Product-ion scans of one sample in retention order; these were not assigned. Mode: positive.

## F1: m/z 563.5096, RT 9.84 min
mz,I
561.5452,21.9
561.3892,60.7
561.3508,23.0
560.5024,23.0
560.3947,22.5
557.9235,20.2
541.5463,19.7
536.8975,29.2
532.8643,95.5
532.3607,100.0
523.3624,22.5
523.2759,25.3
520.3166,21.3
496.4604,31.5
484.3501,25.3
467.5317,19.7
450.7569,24.7
429.7056,23.6
427.4438,23.0
419.2424,25.3
408.4214,19.7
403.9734,22.5
401.7007,25.9
384.2490,26.4
384.2217,20.8
382.7252,26.4
362.9265,24.2
351.1457,31.5
329.2468,19.7
286.2010,21.3
282.2756,28.1
226.9512,98.9
214.0427,23.0
213.1295,22.5
184.0718,20.8
158.9630,52.8

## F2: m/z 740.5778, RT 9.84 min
mz,I
738.6017,8.5
737.6119,7.3
724.5648,20.0
723.5569,73.5
722.5543,90.4
709.5815,9.7
708.5673,14.9
707.5613,23.8
706.5577,37.4
704.5433,8.9
640.4731,7.6
603.4365,7.3
601.4586,7.6
600.4528,7.4
529.3875,15.0
528.3939,23.1
498.3757,10.7
485.3255,18.6
484.3275,30.6
475.3854,30.2
474.3764,100.0
468.3312,24.3
466.3145,11.2
457.3665,7.5
456.3674,21.7
446.3441,23.0
358.2141,8.7
332.1639,8.3
290.1603,7.4
260.1470,8.9
237.1546,12.9
236.1482,94.8
226.9479,8.0
218.1384,13.6
200.1239,9.0
144.1012,11.5

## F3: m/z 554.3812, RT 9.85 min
mz,I
552.4794,29.7
552.3892,32.8
552.3270,93.7
552.2689,100.0
551.9008,50.0
551.5212,40.6
551.3237,73.4
544.8766,35.1
544.3796,32.8
543.8783,43.0
539.0161,28.9
536.5378,32.0
528.8033,38.3
520.2258,28.9
519.2594,29.7
518.3392,29.7
511.7679,29.7
442.4300,44.5
435.3426,43.8
420.8717,28.1
403.7974,43.0
363.3131,33.6
359.2544,43.0
358.2706,29.7
357.6945,35.9
332.1669,28.1
301.2130,35.1
275.1559,43.0
272.6955,32.0
236.0414,32.0
233.2217,35.1
231.1959,31.3
166.0851,28.9
158.9666,43.8
150.0914,43.0

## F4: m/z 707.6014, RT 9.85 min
mz,I
707.5910,100.0
704.5258,8.1
703.5530,6.6
693.5505,6.0
692.5629,8.1
674.6668,6.6
662.7996,6.5
649.5171,10.8
648.5056,14.5
627.4847,6.0
623.3904,6.3
553.3732,7.7
529.4946,6.5
472.3521,6.5
466.5348,12.4
458.3834,13.1
451.3303,6.3
441.1458,6.6
432.3416,6.0
404.9299,6.8
401.9360,6.2
374.1580,6.0
359.2808,6.2
354.3001,7.2
353.2835,7.4
352.2890,10.9
335.2825,7.1
318.2574,8.3
289.1443,6.9
260.1997,6.3
244.2132,6.8
244.1323,5.9
237.2209,8.1
226.9551,10.9
172.1276,6.8
109.1041,7.2

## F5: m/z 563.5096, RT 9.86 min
mz,I
561.5872,43.3
561.4976,51.6
561.4551,86.6
560.8165,42.3
560.4017,62.9
560.2910,49.5
556.6838,45.4
546.5601,52.6
543.8464,44.3
539.2893,47.4
532.8525,48.5
532.3466,84.6
525.3407,43.3
525.2814,43.3
506.5909,55.7
502.2331,44.3
497.3170,50.5
491.2468,46.4
466.5218,43.3
460.7197,42.3
432.4703,43.3
427.6624,60.8
362.9189,70.1
322.7969,49.5
304.2639,44.3
303.9203,45.4
298.3054,46.4
296.1918,47.4
294.9343,79.4
287.1482,44.3
263.1358,44.3
226.9733,45.4
226.9496,100.0
220.9279,48.5
165.0789,44.3
158.9588,48.5

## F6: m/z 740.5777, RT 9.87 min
mz,I
738.5537,9.0
725.5726,15.6
724.5605,36.5
723.5550,60.6
722.5535,92.1
708.5720,20.6
707.5573,27.1
706.5676,53.0
704.5453,24.9
657.4691,33.5
652.4884,10.1
640.4735,17.7
638.4666,21.1
600.4414,18.1
528.3832,18.1
514.3679,15.3
500.3559,15.5
499.3845,11.0
484.3286,22.7
476.3829,10.8
475.3806,18.4
474.3777,60.6
472.3640,11.7
468.3316,8.9
466.3190,9.5
456.3651,30.2
446.3431,29.6
428.3339,18.4
380.3155,16.3
274.1654,9.4
239.2352,10.4
237.1506,11.7
236.1481,100.0
218.1418,12.1
162.1102,11.3
144.1028,29.7

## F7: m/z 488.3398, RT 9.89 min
mz,I
486.4796,54.5
486.3540,45.9
485.8519,30.8
485.3409,24.7
485.2854,25.8
481.2563,19.7
478.3445,40.5
477.8388,100.0
477.3369,83.5
437.2527,20.4
362.7213,22.9
353.0573,20.4
351.1892,32.3
307.1792,19.7
254.1415,35.5
228.0174,19.7
221.1365,25.4
178.1185,20.4
177.1136,31.2
144.0761,19.4
133.0872,19.7
102.0665,22.2
98.0989,23.3

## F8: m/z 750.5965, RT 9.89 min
mz,I
748.5726,15.7
747.6247,4.7
747.5573,9.0
747.5126,4.2
746.6349,4.0
746.5448,4.8
734.5820,13.6
733.5800,34.4
732.5725,100.0
732.4383,4.4
730.5618,13.4
711.3766,6.6
685.3669,4.5
660.4871,4.5
659.4862,5.0
513.3204,8.0
509.3258,4.8
498.3817,5.0
496.3357,5.2
495.3493,6.8
494.3458,21.8
493.3360,4.7
492.3260,5.0
476.3885,6.0
476.3280,4.6
475.3803,17.2
474.3787,52.5
472.3565,4.9
458.3600,4.5
457.3750,4.5
456.3655,17.7
439.3835,5.4
412.3719,4.5
236.1498,44.9
226.9473,4.7
171.8821,4.0

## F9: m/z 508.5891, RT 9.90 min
mz,I
506.7914,60.6
506.4710,81.8
506.3376,68.2
505.5171,75.8
505.4438,74.2
500.3449,59.1
499.8640,66.7
499.3551,75.8
493.5775,68.2
482.7524,94.0
472.4322,62.1
468.7756,57.6
432.2004,74.2
429.3917,65.2
375.2825,60.6
373.7128,69.7
339.2988,65.2
337.2637,59.1
323.6943,89.4
321.1322,62.1
306.8967,57.6
298.3082,59.1
285.2858,71.2
284.2850,69.7
270.3187,62.1
261.1312,77.3
256.2608,100.0
254.1455,69.7
202.0964,83.3
158.9717,68.2
135.1151,62.1
126.0564,57.6
95.0811,59.1

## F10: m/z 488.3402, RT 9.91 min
mz,I
485.8223,35.6
477.8391,71.6
477.3401,100.0
352.2093,31.1
351.6990,31.5
351.2018,72.7
276.1494,40.9
232.1280,32.2
210.1170,40.5

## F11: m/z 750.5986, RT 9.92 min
mz,I
748.5644,18.8
747.6350,5.0
747.5601,5.2
746.8438,4.6
746.5546,8.5
735.5690,5.9
734.5849,12.4
733.6943,5.8
733.5781,57.6
732.5750,100.0
731.5659,4.7
730.5513,10.9
710.3777,5.4
709.4364,6.7
661.5090,8.1
659.4909,5.1
575.5009,6.8
513.3237,4.6
508.5809,4.6
495.3515,12.5
494.3441,20.1
491.3124,4.8
477.4157,4.4
476.3428,8.6
475.3802,30.8
474.3783,82.6
457.3695,5.5
456.3692,16.1
407.2298,4.5
370.2993,4.6
237.1521,6.0
236.1476,39.3
230.1743,4.4
226.9500,6.3
184.0758,7.2
129.1180,4.6

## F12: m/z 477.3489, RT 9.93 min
mz,I
475.8105,45.8
475.3253,82.3
475.2641,44.8
474.7973,89.6
467.8716,44.8
447.8125,43.8
446.3440,59.4
441.2586,54.2
440.2726,50.0
421.2372,47.9
411.6976,53.1
385.3693,44.8
379.3339,41.7
352.2018,51.1
351.7007,100.0
340.3593,43.8
337.8709,43.8
337.2567,52.1
335.1549,51.1
334.3611,44.8
275.1064,47.9
270.9827,44.8
254.1453,43.8
249.1232,46.9
239.2287,40.6
232.1259,62.5
228.2671,40.6
226.9491,41.7
218.2440,55.2
210.1230,52.1
209.9110,56.2
205.1265,41.7
188.1058,49.0
166.0890,56.2
155.0938,45.8
97.1041,43.8

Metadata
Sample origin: Cyanobacteria
Mass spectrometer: maXis
Preparation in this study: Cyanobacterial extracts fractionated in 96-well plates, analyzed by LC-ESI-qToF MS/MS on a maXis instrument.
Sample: method: LC-ESI-qToF MS/MS, maXis
Dataset: Cyanobacteria
